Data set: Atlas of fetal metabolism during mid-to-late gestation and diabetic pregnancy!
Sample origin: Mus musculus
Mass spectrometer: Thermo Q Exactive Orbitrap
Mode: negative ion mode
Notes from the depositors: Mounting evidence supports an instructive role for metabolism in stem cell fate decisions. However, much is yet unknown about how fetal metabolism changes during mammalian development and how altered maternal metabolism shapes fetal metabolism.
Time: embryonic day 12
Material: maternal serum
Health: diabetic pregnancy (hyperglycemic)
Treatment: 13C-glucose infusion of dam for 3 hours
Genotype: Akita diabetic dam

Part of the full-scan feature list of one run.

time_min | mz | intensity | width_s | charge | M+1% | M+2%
7.49 | 89.0411 | 2.6e5 | 33 | - | - | -
7.49 | 72.9915 | 1.5e5 | 27 | - | - | -
7.49 | 288.0744 | 1.4e5 | 12 | - | - | -
7.49 | 182.8965 | 9.6e4 | 45 | - | - | -
7.49 | 175.0593 | 7.9e4 | 12 | - | - | -
7.49 | 167.0561 | 6.7e4 | 42 | - | - | -
7.54 | 145.0148 | 5.3e5 | 18 | - | - | -
7.54 | 145.0771 | 4.4e5 | 21 | - | - | -
7.54 | 356.1478 | 3.3e5 | 15 | - | - | -
7.54 | 242.0503 | 2.8e5 | 18 | - | - | -
7.54 | 335.0935 | 2.7e5 | 27 | - | - | -
7.54 | 178.0333 | 2.3e5 | 15 | - | - | -
7.54 | 167.0420 | 2.0e5 | 18 | - | - | -
7.54 | 191.0546 | 1.9e5 | 21 | - | - | -
7.54 | 125.0339 | 1.9e5 | 18 | - | - | -
7.54 | 181.0432 | 1.8e5 | 12 | - | - | -
7.54 | 253.0551 | 1.6e5 | 18 | - | - | -
7.54 | 173.0438 | 1.5e5 | 24 | - | - | -
7.54 | 292.1342 | 1.4e5 | 35 | - | - | -
7.54 | 325.1437 | 1.4e5 | 15 | - | - | -
7.54 | 76.9684 | 1.3e5 | 327 | - | - | -
7.54 | 203.0189 | 1.3e5 | 18 | - | - | -
7.54 | 108.0107 | 1.2e5 | 12 | - | - | -
7.54 | 147.0470 | 1.2e5 | 24 | - | - | -
7.54 | 417.1858 | 1.0e5 | 18 | - | - | -
7.54 | 308.0310 | 1.0e5 | 15 | - | - | -
7.54 | 96.9758 | 1.0e5 | 66 | - | - | -
7.54 | 248.0704 | 9.9e4 | 12 | - | - | -
7.54 | 208.9846 | 9.0e4 | 15 | - | - | -
7.54 | 152.0337 | 8.1e4 | 21 | - | - | -
7.59 | 188.1023 | 4.9e5 | 21 | - | - | -
7.59 | 553.1859 | 3.9e5 | 30 | - | - | -
7.59 | 299.0964 | 3.8e5 | 21 | 1 | 27 | 16
7.59 | 272.1071 | 3.8e5 | 15 | - | - | -
7.59 | 547.1656 | 3.8e5 | 30 | - | - | -
7.59 | 161.0550 | 2.4e5 | 15 | - | - | -
7.59 | 114.0180 | 2.4e5 | 18 | - | - | -
7.59 | 249.0537 | 2.2e5 | 21 | - | - | -
7.59 | 115.0019 | 2.1e5 | 27 | - | - | -
7.59 | 267.0708 | 1.7e5 | 18 | - | - | -
